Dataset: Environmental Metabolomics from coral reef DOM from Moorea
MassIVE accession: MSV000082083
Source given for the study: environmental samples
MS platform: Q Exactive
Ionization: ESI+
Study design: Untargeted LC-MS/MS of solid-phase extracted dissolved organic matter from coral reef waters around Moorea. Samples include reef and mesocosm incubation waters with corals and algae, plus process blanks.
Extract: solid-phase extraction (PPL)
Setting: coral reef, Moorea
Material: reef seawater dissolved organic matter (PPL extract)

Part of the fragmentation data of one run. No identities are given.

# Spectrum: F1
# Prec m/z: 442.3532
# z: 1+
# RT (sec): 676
* 81.0701 -> 437
* 83.0857 -> 141
* 93.0700 -> 328
* 95.0856 -> 416
* 97.1012 -> 161
* 105.0699 -> 144
* 107.0856 -> 290
* 109.1013 -> 572
* 119.0856 -> 191
* 123.1169 -> 467
* 133.1012 -> 879
* 147.1169 -> 153
* 151.1119 -> 543
* 189.1639 -> 999
* 197.1901 -> 529
* 207.1745 -> 876
* 225.1852 -> 583
* 425.3265 -> 348

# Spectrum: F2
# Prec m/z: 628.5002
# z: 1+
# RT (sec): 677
* 83.0858 -> 46
* 85.1013 -> 182
* 87.0441 -> 57
* 89.0598 -> 999
* 97.1012 -> 54
* 111.1170 -> 43
* 117.0910 -> 89
* 133.0860 -> 623
* 177.1123 -> 213
* 221.1377 -> 33
* 285.2789 -> 67
* 329.3049 -> 47
* 415.2559 -> 41
* 447.3456 -> 45
* 611.4736 -> 85
* 628.5020 -> 32

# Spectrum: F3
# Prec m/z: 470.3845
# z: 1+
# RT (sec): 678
* 81.0701 -> 364
* 83.0858 -> 119
* 85.0650 -> 118
* 95.0856 -> 501
* 109.1015 -> 256
* 119.0857 -> 134
* 121.1013 -> 110
* 123.1169 -> 111
* 133.1011 -> 142
* 161.1326 -> 463
* 179.1432 -> 289
* 189.1640 -> 277
* 197.1538 -> 251
* 197.1903 -> 384
* 207.1743 -> 277
* 214.1804 -> 999
* 215.1644 -> 240
* 225.1853 -> 416

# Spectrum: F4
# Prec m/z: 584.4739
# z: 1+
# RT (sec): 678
* 83.0858 -> 56
* 85.1013 -> 161
* 87.0442 -> 52
* 89.0598 -> 999
* 97.1014 -> 53
* 111.1170 -> 33
* 117.0910 -> 76
* 133.0860 -> 618
* 177.1123 -> 195
* 285.2784 -> 79
* 329.3050 -> 39
* 371.2280 -> 68
* 447.3449 -> 42
* 567.4468 -> 91

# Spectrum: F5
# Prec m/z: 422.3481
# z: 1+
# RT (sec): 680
* 85.1013 -> 59
* 87.0441 -> 50
* 89.0598 -> 125
* 117.0546 -> 999
* 161.0809 -> 32
* 163.0965 -> 62
* 223.1178 -> 161

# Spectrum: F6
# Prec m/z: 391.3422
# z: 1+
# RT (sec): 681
* 85.1013 -> 179
* 89.0598 -> 999
* 97.1014 -> 38
* 107.0704 -> 86
* 133.0860 -> 396
* 151.0966 -> 66
* 177.1124 -> 70
* 195.1227 -> 245
* 350.2584 -> 31
* 391.3473 -> 40

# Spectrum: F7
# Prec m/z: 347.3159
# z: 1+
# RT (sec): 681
* 85.1013 -> 176
* 89.0598 -> 999
* 107.0703 -> 57
* 133.0860 -> 191
* 151.0966 -> 308

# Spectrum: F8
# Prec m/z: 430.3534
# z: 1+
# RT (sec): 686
* 81.0700 -> 161
* 83.0857 -> 77
* 93.0699 -> 75
* 95.0855 -> 190
* 97.1012 -> 143
* 109.1013 -> 194
* 121.1014 -> 77
* 123.1169 -> 164
* 133.1012 -> 129
* 139.1119 -> 108
* 157.1224 -> 337
* 179.1794 -> 117
* 189.1639 -> 452
* 197.1900 -> 552
* 207.1745 -> 530
* 225.1851 -> 999
* 243.1954 -> 84
* 257.2110 -> 123

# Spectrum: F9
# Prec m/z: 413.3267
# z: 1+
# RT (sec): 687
* 81.0701 -> 354
* 83.0855 -> 138
* 95.0856 -> 456
* 97.1011 -> 220
* 107.0855 -> 130
* 109.1013 -> 315
* 119.0858 -> 121
* 121.1012 -> 163
* 123.1172 -> 283
* 133.1013 -> 199
* 137.0961 -> 133
* 139.1117 -> 151
* 157.1222 -> 376
* 179.1799 -> 174
* 189.1638 -> 676
* 197.1901 -> 999
* 207.1745 -> 528
* 225.1850 -> 875

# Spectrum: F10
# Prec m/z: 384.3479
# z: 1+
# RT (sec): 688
* 81.0701 -> 184
* 83.0856 -> 325
* 95.0855 -> 196
* 97.0649 -> 85
* 97.1013 -> 312
* 100.0754 -> 108
* 107.0857 -> 79
* 109.1014 -> 153
* 111.1170 -> 141
* 114.0915 -> 348
* 121.1012 -> 174
* 123.1167 -> 87
* 128.1070 -> 77
* 135.1170 -> 165
* 149.1328 -> 86
* 303.3044 -> 220
* 321.3149 -> 300
* 338.3416 -> 999

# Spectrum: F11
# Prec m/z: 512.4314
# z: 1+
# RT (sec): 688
* 81.0701 -> 255
* 83.0857 -> 104
* 85.0649 -> 104
* 95.0856 -> 446
* 97.1014 -> 91
* 105.0699 -> 67
* 109.1013 -> 121
* 119.0856 -> 136
* 121.1012 -> 87
* 133.1014 -> 97
* 135.1168 -> 77
* 137.1327 -> 99
* 161.1326 -> 505
* 179.1432 -> 381
* 197.1537 -> 225
* 214.1803 -> 999
* 215.1644 -> 230
* 281.2465 -> 82

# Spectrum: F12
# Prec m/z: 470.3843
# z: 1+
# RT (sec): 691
* 81.0702 -> 706
* 83.0857 -> 250
* 93.0700 -> 617
* 95.0856 -> 722
* 97.1014 -> 236
* 105.0702 -> 235
* 107.0855 -> 413
* 109.1012 -> 714
* 119.0854 -> 365
* 121.1013 -> 317
* 123.1169 -> 598
* 133.1014 -> 999
* 135.1167 -> 390
* 151.1121 -> 558
* 161.1331 -> 236
* 217.1952 -> 715
* 235.2061 -> 572
* 453.3547 -> 410

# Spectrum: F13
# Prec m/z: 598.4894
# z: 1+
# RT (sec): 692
* 83.0857 -> 38
* 85.1014 -> 170
* 87.0443 -> 46
* 89.0599 -> 999
* 97.1013 -> 65
* 111.1168 -> 37
* 117.0911 -> 64
* 133.0861 -> 570
* 177.1124 -> 187
* 299.2942 -> 64
* 343.3204 -> 33
* 371.2284 -> 56
* 447.3468 -> 43
* 581.4635 -> 90

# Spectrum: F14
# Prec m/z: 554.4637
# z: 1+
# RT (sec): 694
* 83.0857 -> 57
* 85.1014 -> 185
* 87.0442 -> 47
* 89.0598 -> 999
* 97.1013 -> 71
* 111.1169 -> 40
* 117.0910 -> 42
* 133.0860 -> 579
* 143.0705 -> 34
* 161.0810 -> 67
* 177.1123 -> 172
* 299.2937 -> 49
* 327.2011 -> 93
* 343.3214 -> 37
* 447.3472 -> 43
* 537.4368 -> 115

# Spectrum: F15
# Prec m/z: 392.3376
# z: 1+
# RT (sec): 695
* 85.1013 -> 50
* 87.0442 -> 67
* 89.0599 -> 59
* 103.0754 -> 70
* 107.0702 -> 40
* 117.0547 -> 999
* 119.0704 -> 42
* 147.0656 -> 31
* 179.0916 -> 202
* 351.2719 -> 92
* 375.3117 -> 31
* 392.3324 -> 349

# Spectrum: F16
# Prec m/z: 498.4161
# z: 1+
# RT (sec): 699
* 81.0702 -> 766
* 83.0858 -> 255
* 85.0650 -> 303
* 95.0855 -> 999
* 109.1010 -> 516
* 119.0858 -> 293
* 123.1168 -> 255
* 133.1014 -> 333
* 161.1326 -> 473
* 175.1483 -> 298
* 179.1433 -> 382
* 186.1492 -> 881
* 187.1328 -> 601
* 193.1590 -> 257
* 199.1694 -> 378
* 214.1804 -> 935
* 215.1644 -> 275
* 228.1978 -> 490

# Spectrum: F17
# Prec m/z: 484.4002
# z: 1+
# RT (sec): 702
* 81.0700 -> 88
* 83.0856 -> 137
* 93.0699 -> 158
* 95.0856 -> 349
* 97.0650 -> 92
* 101.0597 -> 210
* 107.0857 -> 273
* 109.1013 -> 251
* 111.0440 -> 252
* 121.1012 -> 270
* 123.1171 -> 109
* 129.0547 -> 654
* 135.1169 -> 907
* 147.0653 -> 999
* 149.1328 -> 95
* 153.1276 -> 140
* 191.1798 -> 265
* 259.1902 -> 187

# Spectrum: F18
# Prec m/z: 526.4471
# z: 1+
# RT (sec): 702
* 81.0701 -> 153
* 83.0857 -> 148
* 95.0856 -> 311
* 97.1013 -> 152
* 109.1013 -> 256
* 111.0806 -> 54
* 111.1169 -> 59
* 119.0856 -> 87
* 133.1012 -> 104
* 147.1170 -> 75
* 151.1484 -> 60
* 175.1483 -> 462
* 193.1588 -> 339
* 211.1695 -> 170
* 227.2007 -> 69
* 228.1960 -> 999
* 229.1801 -> 67
* 281.2476 -> 69

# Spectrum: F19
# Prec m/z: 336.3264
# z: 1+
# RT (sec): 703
* 81.0701 -> 875
* 83.0857 -> 622
* 93.0699 -> 226
* 95.0856 -> 999
* 97.1012 -> 488
* 107.0855 -> 208
* 109.1012 -> 691
* 111.1170 -> 168
* 119.0855 -> 183
* 121.1012 -> 320
* 123.1169 -> 349
* 133.1013 -> 259
* 135.1169 -> 301
* 147.1170 -> 200
* 161.1324 -> 220
* 301.2888 -> 485
* 319.2998 -> 748
* 336.3255 -> 323

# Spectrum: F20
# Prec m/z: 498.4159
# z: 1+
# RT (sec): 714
* 81.0702 -> 464
* 83.0858 -> 442
* 93.0699 -> 500
* 95.0857 -> 335
* 97.1013 -> 356
* 107.0856 -> 304
* 109.1013 -> 609
* 111.1171 -> 224
* 121.1013 -> 206
* 123.1169 -> 473
* 133.1013 -> 999
* 151.1118 -> 745
* 161.1326 -> 203
* 169.1226 -> 288
* 245.2267 -> 432
* 263.2368 -> 535
* 299.2581 -> 540
* 481.3891 -> 819

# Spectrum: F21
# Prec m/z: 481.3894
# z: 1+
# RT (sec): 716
* 81.0701 -> 670
* 83.0857 -> 428
* 93.0700 -> 362
* 95.0857 -> 490
* 97.1013 -> 338
* 105.0699 -> 233
* 107.0855 -> 404
* 109.1013 -> 797
* 121.1014 -> 217
* 123.1170 -> 579
* 133.1012 -> 980
* 147.1168 -> 211
* 151.1119 -> 860
* 169.1224 -> 326
* 245.2262 -> 405
* 263.2369 -> 469
* 299.2579 -> 466
* 481.3900 -> 999

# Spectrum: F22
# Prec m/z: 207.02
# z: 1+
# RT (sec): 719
* 115.9642 -> 999
* 116.9720 -> 63
* 133.9747 -> 439
* 156.9910 -> 85
* 165.1140 -> 169
* 165.9913 -> 81
* 184.0019 -> 173

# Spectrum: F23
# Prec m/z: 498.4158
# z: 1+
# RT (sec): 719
* 81.0701 -> 999
* 83.0858 -> 427
* 93.0701 -> 363
* 95.0857 -> 560
* 97.1014 -> 434
* 107.0856 -> 656
* 109.1014 -> 515
* 121.1013 -> 271
* 123.1168 -> 507
* 127.1119 -> 857
* 133.1014 -> 725
* 151.1120 -> 674
* 199.1695 -> 272
* 245.2263 -> 618
* 263.2370 -> 793
* 299.2577 -> 665
* 313.2733 -> 426
* 481.3901 -> 418

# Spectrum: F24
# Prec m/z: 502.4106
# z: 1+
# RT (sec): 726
* 81.0701 -> 325
* 83.0857 -> 308
* 95.0856 -> 577
* 97.1013 -> 379
* 109.1012 -> 244
* 111.1170 -> 184
* 121.1013 -> 140
* 123.1170 -> 182
* 133.1012 -> 159
* 147.1172 -> 132
* 155.1433 -> 150
* 159.1017 -> 184
* 173.1174 -> 129
* 245.2265 -> 432
* 263.2371 -> 550
* 281.2474 -> 390
* 299.2578 -> 999
* 313.2740 -> 281

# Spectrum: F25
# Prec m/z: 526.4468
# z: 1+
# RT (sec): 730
* 81.0701 -> 217
* 83.0859 -> 95
* 85.0650 -> 91
* 95.0856 -> 412
* 97.0650 -> 62
* 97.1016 -> 63
* 109.1012 -> 90
* 119.0856 -> 83
* 133.1013 -> 88
* 135.1170 -> 51
* 137.1327 -> 93
* 161.1327 -> 479
* 179.1432 -> 355
* 197.1535 -> 240
* 214.1804 -> 999
* 215.1644 -> 194
* 227.2011 -> 186
* 228.1961 -> 54

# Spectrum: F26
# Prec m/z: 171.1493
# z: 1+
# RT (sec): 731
* 83.0857 -> 116
* 89.0711 -> 724
* 171.1493 -> 999

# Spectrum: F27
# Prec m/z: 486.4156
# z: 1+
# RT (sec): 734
* 81.0701 -> 240
* 83.0858 -> 177
* 93.0700 -> 109
* 95.0856 -> 234
* 97.1013 -> 272
* 109.1013 -> 138
* 111.1169 -> 149
* 121.1013 -> 181
* 123.1170 -> 107
* 133.1013 -> 94
* 139.1118 -> 309
* 155.1433 -> 92
* 157.1226 -> 999
* 245.2264 -> 286
* 263.2371 -> 306
* 281.2474 -> 177
* 299.2578 -> 410
* 313.2736 -> 101

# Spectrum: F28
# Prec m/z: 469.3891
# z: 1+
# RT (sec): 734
* 81.0700 -> 409
* 83.0858 -> 265
* 93.0699 -> 230
* 95.0856 -> 372
* 97.0649 -> 115
* 97.1013 -> 414
* 109.1012 -> 226
* 111.1171 -> 180
* 121.1012 -> 307
* 123.1170 -> 170
* 133.1012 -> 132
* 139.1118 -> 450
* 157.1226 -> 999
* 161.1329 -> 122
* 245.2265 -> 364
* 263.2369 -> 359
* 281.2480 -> 164
* 299.2578 -> 330

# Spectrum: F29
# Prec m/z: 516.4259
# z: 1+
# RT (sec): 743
* 81.0701 -> 366
* 83.0857 -> 337
* 95.0856 -> 349
* 97.1012 -> 392
* 109.1013 -> 391
* 111.1169 -> 204
* 123.1169 -> 178
* 133.1012 -> 156
* 141.1273 -> 150
* 147.1169 -> 141
* 155.1431 -> 175
* 161.1326 -> 141
* 173.1174 -> 267
* 245.2265 -> 471
* 263.2369 -> 559
* 281.2473 -> 390
* 299.2578 -> 999
* 313.2733 -> 278

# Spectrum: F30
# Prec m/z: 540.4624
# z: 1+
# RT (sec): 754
* 81.0701 -> 162
* 83.0857 -> 158
* 95.0856 -> 303
* 97.1013 -> 165
* 109.1013 -> 246
* 111.0806 -> 63
* 111.1168 -> 52
* 119.0856 -> 85
* 133.1012 -> 124
* 135.1167 -> 55
* 147.1169 -> 70
* 151.1483 -> 65
* 175.1483 -> 527
* 193.1588 -> 371
* 210.1855 -> 57
* 211.1694 -> 179
* 228.1960 -> 999
* 229.1799 -> 72

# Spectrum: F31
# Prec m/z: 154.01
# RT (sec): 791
* 84.9599 -> 642
* 89.0019 -> 295
* 89.9510 -> 168
* 89.9625 -> 91
* 90.0008 -> 656
* 98.0073 -> 114
* 99.0061 -> 270
* 101.0115 -> 504
* 102.9703 -> 157
* 112.0395 -> 88
* 112.9668 -> 999
* 113.0171 -> 154
* 113.9638 -> 220
* 117.9594 -> 105
* 119.9571 -> 185
* 130.9773 -> 567
* 130.9889 -> 276
* 141.9586 -> 102

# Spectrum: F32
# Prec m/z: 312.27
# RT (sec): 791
* 84.9598 -> 100
* 174.9003 -> 17
* 191.9140 -> 37
* 192.9108 -> 72
* 209.9241 -> 23
* 210.9210 -> 32
* 219.9091 -> 43
* 220.9061 -> 44
* 233.8753 -> 16
* 237.9207 -> 35
* 238.9163 -> 28
* 247.9041 -> 102
* 248.9005 -> 146
* 261.8711 -> 19
* 265.9145 -> 92
* 266.9109 -> 93
* 288.9261 -> 20
* 312.2682 -> 999

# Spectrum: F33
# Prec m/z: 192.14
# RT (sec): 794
* 100.0758 -> 60
* 119.0493 -> 999
* 123.9644 -> 44
* 128.0194 -> 111
* 192.1384 -> 817

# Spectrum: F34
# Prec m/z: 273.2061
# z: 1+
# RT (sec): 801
* 83.0494 -> 107
* 97.0649 -> 86
* 101.0598 -> 110
* 111.0441 -> 729
* 115.0754 -> 540
* 129.0546 -> 410
* 143.0704 -> 620
* 147.0652 -> 60
* 161.0810 -> 999
* 208.9556 -> 62

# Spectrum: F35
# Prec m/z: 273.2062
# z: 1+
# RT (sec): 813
* 83.0494 -> 89
* 97.0649 -> 81
* 101.0599 -> 106
* 111.0442 -> 693
* 115.0755 -> 564
* 129.0547 -> 401
* 143.0705 -> 614
* 147.0652 -> 68
* 161.0811 -> 999

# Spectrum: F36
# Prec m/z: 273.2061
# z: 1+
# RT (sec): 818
* 83.0493 -> 107
* 97.0649 -> 84
* 101.0598 -> 111
* 111.0442 -> 739
* 115.0755 -> 534
* 129.0547 -> 430
* 143.0704 -> 634
* 147.0653 -> 76
* 161.0810 -> 999

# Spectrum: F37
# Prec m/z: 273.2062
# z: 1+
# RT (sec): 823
* 83.0493 -> 86
* 97.0649 -> 69
* 101.0599 -> 106
* 111.0442 -> 692
* 115.0755 -> 524
* 129.0547 -> 390
* 143.0705 -> 631
* 147.0655 -> 79
* 161.0811 -> 999

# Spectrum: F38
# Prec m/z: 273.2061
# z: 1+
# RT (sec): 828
* 83.0493 -> 96
* 97.0649 -> 90
* 101.0597 -> 96
* 111.0442 -> 731
* 115.0755 -> 523
* 129.0547 -> 431
* 143.0704 -> 649
* 147.0653 -> 75
* 161.0810 -> 999

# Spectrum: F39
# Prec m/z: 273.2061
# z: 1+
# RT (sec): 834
* 83.0494 -> 90
* 97.0649 -> 89
* 101.0599 -> 100
* 111.0442 -> 722
* 115.0755 -> 579
* 129.0547 -> 407
* 143.0705 -> 660
* 147.0652 -> 76
* 161.0811 -> 999

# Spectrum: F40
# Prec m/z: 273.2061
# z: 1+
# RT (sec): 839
* 83.0494 -> 101
* 97.0649 -> 68
* 101.0599 -> 113
* 111.0442 -> 671
* 115.0755 -> 497
* 129.0547 -> 390
* 143.0704 -> 591
* 147.0654 -> 79
* 161.0810 -> 999

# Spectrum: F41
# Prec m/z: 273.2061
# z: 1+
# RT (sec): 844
* 83.0494 -> 104
* 97.0649 -> 77
* 101.0598 -> 109
* 111.0441 -> 742
* 115.0755 -> 548
* 129.0547 -> 405
* 143.0704 -> 587
* 147.0656 -> 64
* 161.0810 -> 999

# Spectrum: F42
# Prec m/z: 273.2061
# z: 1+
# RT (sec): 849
* 83.0493 -> 92
* 97.0648 -> 76
* 101.0598 -> 108
* 111.0441 -> 730
* 115.0754 -> 562
* 129.0547 -> 414
* 143.0704 -> 622
* 147.0653 -> 72
* 161.0810 -> 999

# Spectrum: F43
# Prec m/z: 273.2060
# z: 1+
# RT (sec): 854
* 83.0492 -> 93
* 97.0647 -> 69
* 101.0598 -> 105
* 111.0441 -> 719
* 115.0754 -> 566
* 129.0546 -> 454
* 143.0703 -> 621
* 147.0653 -> 86
* 161.0809 -> 999

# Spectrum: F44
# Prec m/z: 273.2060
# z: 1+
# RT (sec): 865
* 83.0493 -> 91
* 97.0648 -> 76
* 101.0597 -> 101
* 111.0441 -> 722
* 115.0754 -> 556
* 129.0546 -> 418
* 143.0703 -> 619
* 147.0653 -> 72
* 161.0809 -> 999

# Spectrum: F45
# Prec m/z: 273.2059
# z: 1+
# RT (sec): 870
* 83.0493 -> 104
* 97.0648 -> 77
* 101.0597 -> 112
* 111.0441 -> 698
* 115.0754 -> 559
* 129.0547 -> 407
* 143.0704 -> 625
* 147.0652 -> 87
* 161.0809 -> 999

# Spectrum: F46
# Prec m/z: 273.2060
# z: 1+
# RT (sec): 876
* 83.0493 -> 91
* 97.0649 -> 73
* 101.0598 -> 106
* 111.0441 -> 723
* 115.0754 -> 511
* 129.0546 -> 427
* 143.0703 -> 649
* 147.0653 -> 76
* 161.0809 -> 999

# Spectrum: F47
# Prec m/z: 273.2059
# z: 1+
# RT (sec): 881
* 83.0494 -> 106
* 97.0648 -> 77
* 101.0598 -> 117
* 111.0441 -> 729
* 115.0754 -> 563
* 129.0546 -> 386
* 143.0703 -> 621
* 147.0655 -> 74
* 161.0809 -> 999

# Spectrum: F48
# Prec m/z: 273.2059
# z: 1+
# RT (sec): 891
* 83.0492 -> 93
* 97.0648 -> 88
* 101.0597 -> 108
* 111.0441 -> 721
* 115.0754 -> 521
* 129.0546 -> 401
* 143.0704 -> 599
* 147.0653 -> 78
* 161.0809 -> 999
